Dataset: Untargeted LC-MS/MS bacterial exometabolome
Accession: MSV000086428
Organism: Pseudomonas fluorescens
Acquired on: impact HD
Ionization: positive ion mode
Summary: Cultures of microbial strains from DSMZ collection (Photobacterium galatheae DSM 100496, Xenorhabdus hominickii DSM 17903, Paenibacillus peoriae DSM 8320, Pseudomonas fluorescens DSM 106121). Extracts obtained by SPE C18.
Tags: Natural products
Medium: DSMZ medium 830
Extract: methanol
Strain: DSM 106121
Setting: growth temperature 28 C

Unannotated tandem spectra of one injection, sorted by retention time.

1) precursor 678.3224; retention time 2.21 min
147.0415:14 235.0601:40 244.1075:100 245.1102:12 304.0875:64 322.1002:83 323.1034:14 389.1825:21 407.1951:45 417.1802:65 418.1825:15 435.1915:84 436.1943:18 678.3232:75

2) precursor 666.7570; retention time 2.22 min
457.1064:20 558.2052:20 580.2235:20 602.2358:27 613.7241:21 622.7272:22 623.2336:23 635.7386:27 636.2397:23 644.7446:46 645.2457:30 657.7515:27 658.2499:21 666.7589:100

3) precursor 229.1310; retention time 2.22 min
70.0133:100 86.0495:6 110.0283:6 118.0230:7 130.0280:21 143.0380:38 146.0251:10 154.0305:15 156.0465:18 157.0554:12 158.0637:85 168.0490:32 169.0565:10 229.1306:6

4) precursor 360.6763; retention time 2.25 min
70.0135:16 84.0330:17 110.0297:100 116.0301:57 129.0642:83 156.0440:13 166.0299:12 176.0879:18 226.0954:19 235.0966:13 244.1076:11 251.1297:12 289.1404:17 337.1360:9

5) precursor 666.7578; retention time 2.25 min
457.1084:22 558.2057:22 580.2183:29 602.2368:23 602.7355:19 622.7294:18 623.2335:16 635.7376:21 636.2426:20 644.7429:35 645.2466:29 657.7512:22 658.2513:20 666.7587:100

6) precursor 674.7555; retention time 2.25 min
235.0593:14 244.1074:100 304.0881:20 322.1002:59 389.1830:10 407.1956:28 417.1799:35 435.1916:72 436.1931:9 643.7386:10 644.2371:8 652.7399:11 665.7524:14 674.7556:29

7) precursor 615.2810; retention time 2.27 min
129.0644:12 150.0240:10 181.0678:5 209.0670:7 222.0998:5 240.1123:14 247.0899:100 248.0929:13 249.0869:5 286.1222:4 351.1537:11 369.1667:20 466.2238:5 615.2822:28

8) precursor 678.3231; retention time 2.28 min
147.0414:14 235.0598:25 244.1076:100 245.1103:12 304.0881:38 322.1002:78 323.1032:12 357.2018:9 389.1828:13 407.1950:29 417.1797:31 435.1914:57 436.1948:11 678.3224:46

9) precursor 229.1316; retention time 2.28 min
70.0135:100 83.9968:12 86.0126:14 86.0488:10 114.0507:5 125.0322:88 126.0354:6 130.0268:5 143.0394:8 153.0682:28 158.0651:11 181.0686:60 182.0698:7 227.1159:8

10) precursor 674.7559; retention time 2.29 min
235.0608:14 244.1074:100 304.0873:20 322.0998:50 389.1815:12 407.1946:35 417.1786:44 435.1915:80 436.1956:12 602.2334:12 643.7367:12 652.7422:14 665.7484:13 674.7547:41

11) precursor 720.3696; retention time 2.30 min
110.0291:9 129.0641:8 235.0958:10 253.1088:25 440.2433:5 450.2278:13 468.2395:8 577.3072:29 578.3115:8 605.3036:48 606.3059:15 607.3074:5 623.3162:13 720.3713:100

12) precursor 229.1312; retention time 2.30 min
70.0136:23 83.9967:8 86.0123:8 114.0135:4 125.0319:100 126.0349:3 136.0761:3 153.0320:5 153.0683:25 158.0638:4 170.0365:3 181.0678:58 182.0701:3 227.1148:12

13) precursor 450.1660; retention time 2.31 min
70.0141:13 83.9965:21 86.0126:15 110.0290:13 114.0134:39 116.0304:13 120.0401:14 129.0637:28 131.0439:100 136.0384:29 155.0486:15 200.0758:14 218.0894:34 360.6756:12

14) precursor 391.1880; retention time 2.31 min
70.0137:19 83.9962:9 86.0481:8 110.0294:15 120.0405:42 129.0634:11 130.0116:23 147.0416:57 148.9895:10 156.0458:8 217.1089:12 227.0787:13 244.1075:100 245.1076:16

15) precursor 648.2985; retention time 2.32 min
101.0274:13 114.0141:27 131.0436:100 145.0260:14 187.0788:40 218.0890:71 257.1040:38 275.1163:50 429.1902:15 438.1895:18 539.7391:15 540.2421:15 583.2599:13 648.2985:20

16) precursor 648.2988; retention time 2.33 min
101.0273:12 114.0138:18 131.0438:100 145.0260:14 187.0798:15 200.0762:10 218.0893:58 257.1048:33 275.1166:38 429.1873:17 438.1933:15 502.2239:9 539.7429:14 648.3045:21

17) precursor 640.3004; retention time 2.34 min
101.0265:11 114.0141:21 131.0439:100 145.0257:18 203.0767:15 218.0892:74 257.1050:37 275.1161:49 421.1892:15 430.1959:17 526.7692:14 531.7418:13 575.2625:14 640.3030:24

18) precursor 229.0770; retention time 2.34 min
70.0135:10 83.9968:8 125.0322:100 130.0276:12 143.0377:29 144.0447:7 153.0687:32 154.0314:8 156.0469:9 158.0637:66 168.0496:19 181.0677:63 182.0696:6 227.1156:9

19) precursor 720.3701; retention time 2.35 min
110.0291:15 129.0636:10 156.0435:7 235.0968:15 253.1091:32 440.2447:7 450.2283:14 468.2417:13 577.3079:35 578.3115:12 605.3040:59 606.3070:17 623.3161:14 720.3710:100

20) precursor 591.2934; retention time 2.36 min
110.0295:24 157.0642:11 185.0634:24 223.1314:39 235.0700:26 251.1293:25 332.1317:100 333.1349:16 361.1866:13 376.1804:11 411.7196:13 424.7099:28 425.2108:13 591.2941:71

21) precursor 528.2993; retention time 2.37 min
70.0137:17 110.0295:13 127.0486:25 155.0477:20 183.1202:95 199.0804:17 203.0765:17 211.1187:69 212.1222:13 217.0935:100 218.0975:12 312.1766:54 318.1519:37 528.2984:14

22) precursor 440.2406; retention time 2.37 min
70.0133:17 167.0500:21 171.0456:14 183.1194:16 184.0792:28 195.0486:14 196.0330:26 211.1187:13 212.0779:100 213.0626:30 230.0906:29 310.1250:12 327.1527:38 440.2441:14

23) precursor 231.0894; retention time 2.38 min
125.0320:23 130.0270:20 143.0376:41 144.0437:10 146.0252:8 153.0686:7 154.0317:12 156.0478:11 157.0550:11 158.0635:100 159.0668:9 168.0497:27 169.0556:5 181.0681:11

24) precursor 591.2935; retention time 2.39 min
110.0295:28 157.0641:12 185.0631:25 223.1311:41 235.0701:24 251.1290:28 332.1316:100 333.1347:16 361.1870:14 376.1801:11 411.7188:12 424.7101:25 425.2106:13 591.2939:64

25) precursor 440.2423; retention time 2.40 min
70.0140:16 116.0300:11 167.0503:21 171.0461:14 183.1207:12 184.0793:28 196.0334:31 211.1193:15 212.0778:100 213.0621:30 230.0902:27 310.1241:11 327.1528:39 440.2439:14

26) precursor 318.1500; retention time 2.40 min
70.0137:26 84.0328:20 120.0406:17 129.0643:19 130.0483:13 147.0777:30 181.0681:15 217.1084:16 227.0940:43 244.1440:69 255.0923:28 286.1479:17 300.1544:100 301.1572:18

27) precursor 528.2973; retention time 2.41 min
70.0138:44 110.0296:24 127.0478:100 155.0481:87 171.0455:31 183.1206:93 199.0805:23 211.1192:53 215.1134:32 217.0937:85 312.1768:33 318.1506:30 325.1362:24 438.2274:26

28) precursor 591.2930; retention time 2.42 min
110.0294:29 157.0641:12 185.0631:21 223.1313:38 235.0701:24 251.1297:26 332.1316:100 333.1355:16 361.1860:11 379.1993:10 411.7188:12 424.7097:26 425.2093:12 591.2935:52

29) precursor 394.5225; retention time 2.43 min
70.0135:39 83.9967:28 84.0331:21 102.0116:27 110.0296:89 120.0414:24 129.0644:32 130.0119:41 148.0259:44 223.1313:87 245.0920:100 251.1291:37 361.1867:28 376.1805:22

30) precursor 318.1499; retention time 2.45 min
70.0135:28 84.0329:22 120.0412:15 129.0635:17 130.0486:19 147.0774:32 173.0976:29 199.0888:15 217.1082:14 227.0935:44 244.1440:67 255.0918:33 300.1544:100 301.1573:18

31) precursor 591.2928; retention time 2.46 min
110.0292:26 157.0639:13 185.0637:23 217.0929:16 223.1315:40 235.0700:23 251.1296:26 332.1312:100 333.1335:16 376.1817:14 411.7180:15 424.7098:26 425.2109:12 591.2930:54

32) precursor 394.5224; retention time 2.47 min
70.0136:27 83.9965:12 84.0327:10 110.0293:40 120.0408:28 129.0646:13 130.0114:17 148.0260:17 217.1004:11 223.1310:28 245.0919:100 246.0952:10 251.1292:11 266.1038:12

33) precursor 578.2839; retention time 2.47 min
70.0134:19 120.0409:18 129.0643:13 185.0638:12 217.0947:100 226.0950:22 229.1313:50 245.1068:16 331.1482:25 332.1150:14 376.1790:18 428.2061:45 429.2085:17 469.1984:13

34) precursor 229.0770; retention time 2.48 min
70.0135:4 83.9969:3 125.0322:45 126.0351:3 143.0370:4 153.0688:11 158.0633:6 181.0678:100 182.0710:8

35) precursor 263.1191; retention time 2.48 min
70.0135:39 84.0327:2 93.0245:2 103.0108:12 110.0305:2 116.0297:25 120.0411:100 121.0442:12

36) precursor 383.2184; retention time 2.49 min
70.0135:31 110.0297:8 127.0482:64 129.0647:7 155.0481:76 156.0489:8 167.0510:7 183.1207:7 195.0495:6 229.1317:100 230.1340:12 244.1434:14 286.1582:31 383.2202:7

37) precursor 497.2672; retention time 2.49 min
70.0129:15 86.0493:11 127.0477:41 129.0640:11 133.0240:9 155.0482:68 156.0481:8 212.0782:18 213.0626:17 230.0905:100 231.0925:10 244.1438:7 283.1576:10 311.1556:8

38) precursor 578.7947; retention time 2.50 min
70.0134:7 217.0939:100 218.0975:10 226.0961:5 229.1312:11 337.1369:5 350.1248:5 354.1632:7 376.1791:5 428.2074:6 429.2081:5 456.7371:5 469.1981:8 578.7956:22

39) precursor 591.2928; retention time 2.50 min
110.0293:26 129.0635:11 185.0632:26 217.0948:11 223.1319:36 235.0709:25 251.1299:25 332.1312:100 333.1348:18 376.1822:12 424.7092:27 425.2083:15 425.7152:13 591.2921:53

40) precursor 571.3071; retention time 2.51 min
70.0134:6 133.0237:6 197.1010:6 213.0620:10 215.1143:41 216.1174:5 217.1097:3 230.0906:100 231.0934:10 243.1124:24 244.1129:4 329.1681:6 331.1477:3 428.2074:4

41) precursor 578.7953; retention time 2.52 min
70.0133:11 129.0640:7 217.0939:100 218.0976:12 229.1316:9 245.1076:8 331.1489:7 337.1372:6 354.1654:8 428.2061:11 429.2089:11 469.1968:8 576.2850:10 578.7957:19

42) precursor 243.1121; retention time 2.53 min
70.0128:17 83.9962:100 86.0491:89 98.9312:45 110.0296:23 116.9458:22 120.0423:22 130.0250:15 132.0645:30 134.9576:20 144.0449:24 152.9731:15 185.9650:12 200.9899:16

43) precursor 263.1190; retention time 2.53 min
70.0135:14 86.0490:2 93.0253:2 103.0108:11 110.0297:3 116.0303:20 120.0411:100 121.0445:7 130.0279:3 183.1194:3

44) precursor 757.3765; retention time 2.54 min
157.0640:58 185.0633:51 227.0790:20 282.1270:14 340.1739:12 411.1784:53 412.1819:13 496.2714:13 524.2685:46 525.2709:13 573.2861:22 638.3154:14 670.3423:28 757.3771:100

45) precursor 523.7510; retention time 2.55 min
70.0136:9 86.0489:5 129.0642:6 133.0233:7 183.1200:9 199.0804:5 211.1184:10 217.0935:100 218.0964:12 244.0708:8 244.1076:7 314.1560:92 315.1588:13 359.1077:5

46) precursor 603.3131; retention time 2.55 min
70.0135:5 136.0388:9 147.0418:15 169.1022:14 197.1012:23 227.0794:6 233.1060:8 244.1077:100 245.1086:13 261.1033:7 360.1813:5 407.1835:9 504.2404:7 603.3133:20

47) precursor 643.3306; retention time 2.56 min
70.0139:8 155.0481:22 212.0779:31 217.0942:15 247.1065:10 256.1084:8 284.1065:100 285.1098:14 327.1521:25 369.2027:32 397.1989:48 398.2019:11 496.2723:17 643.3308:47

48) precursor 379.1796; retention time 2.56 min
70.0137:37 86.0494:24 102.0119:17 120.0263:19 129.0645:16 157.0641:100 171.0454:18 185.0632:77 199.0811:36 217.0573:17 227.0794:65 263.1193:16 282.1273:23 324.1423:28

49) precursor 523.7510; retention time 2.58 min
70.0136:8 110.0297:12 129.0645:4 147.0419:6 183.1203:10 195.0858:4 211.1187:11 217.0937:61 218.0972:6 227.0881:11 244.1077:50 245.1101:6 314.1562:100 315.1588:13

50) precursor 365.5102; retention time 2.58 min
83.9968:36 86.0490:58 102.0110:32 110.0293:100 116.0301:69 120.0407:25 129.0641:60 156.0435:32 181.0316:28 217.0572:59 235.0963:42 244.1073:24 253.1081:36 263.1200:38

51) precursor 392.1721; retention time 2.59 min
70.0134:56 83.9964:18 84.0334:13 86.0494:15 110.0297:33 120.0412:65 129.0637:21 148.0250:14 181.0678:38 209.0668:15 223.1313:13 245.0921:100 263.1196:17 279.1163:57

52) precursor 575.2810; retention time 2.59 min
70.0139:22 110.0292:11 120.0408:42 129.0641:16 215.1151:15 217.1078:66 226.0948:35 244.1086:27 245.1063:43 331.1476:67 332.1487:11 428.2064:100 429.2088:23 575.2823:34

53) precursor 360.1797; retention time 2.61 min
70.0136:28 98.0157:8 120.0411:4 126.0162:5 166.0546:4 167.0868:3 195.0855:3 217.1096:4 263.1197:100 264.1229:13 360.1806:14

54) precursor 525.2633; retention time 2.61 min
70.0135:10 86.0495:6 110.0293:3 130.0123:5 147.0418:32 183.1205:6 211.1190:4 217.0937:18 218.0965:2 227.0802:10 244.1078:100 245.1106:11 314.1561:26 315.1593:4

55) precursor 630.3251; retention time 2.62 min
147.0418:15 197.1012:12 211.1185:8 217.0943:18 240.1123:8 244.1077:100 245.1101:13 312.1766:13 318.1514:10 387.1928:8 391.1882:10 411.2515:16 627.3712:11 630.3256:28

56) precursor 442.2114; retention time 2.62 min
83.9969:39 86.0490:36 102.0112:44 110.0293:72 116.0301:41 129.0640:34 140.0344:35 185.0635:29 199.0444:33 203.0762:100 217.0577:71 235.0965:38 245.0555:76 253.1088:47

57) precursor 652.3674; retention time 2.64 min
208.0820:12 209.0667:5 217.0937:25 226.0945:7 314.1558:100 315.1591:16 321.1777:9 322.1621:13 339.1892:20 427.2469:5 436.2480:4 634.3563:20 635.3580:9 652.3680:19

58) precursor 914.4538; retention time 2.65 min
217.0940:10 244.1065:11 355.1484:7 456.2039:11 553.3317:19 567.2375:7 585.2512:38 586.2557:10 670.3421:23 680.3291:8 698.3381:86 699.3411:32 700.3435:7 914.4535:100

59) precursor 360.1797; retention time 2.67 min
70.0135:33 98.0155:9 116.0296:3 120.0412:8 126.0162:6 166.0552:4 167.0860:3 195.0850:3 217.1091:6 263.1197:100 264.1223:15 360.1804:13

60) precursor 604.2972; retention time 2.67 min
116.0300:18 136.0387:48 169.1022:53 197.1012:57 227.0791:72 233.1057:66 261.1034:100 326.1570:89 327.1599:18 360.1803:43 441.2274:32 489.2296:83 490.2321:25 604.2977:61
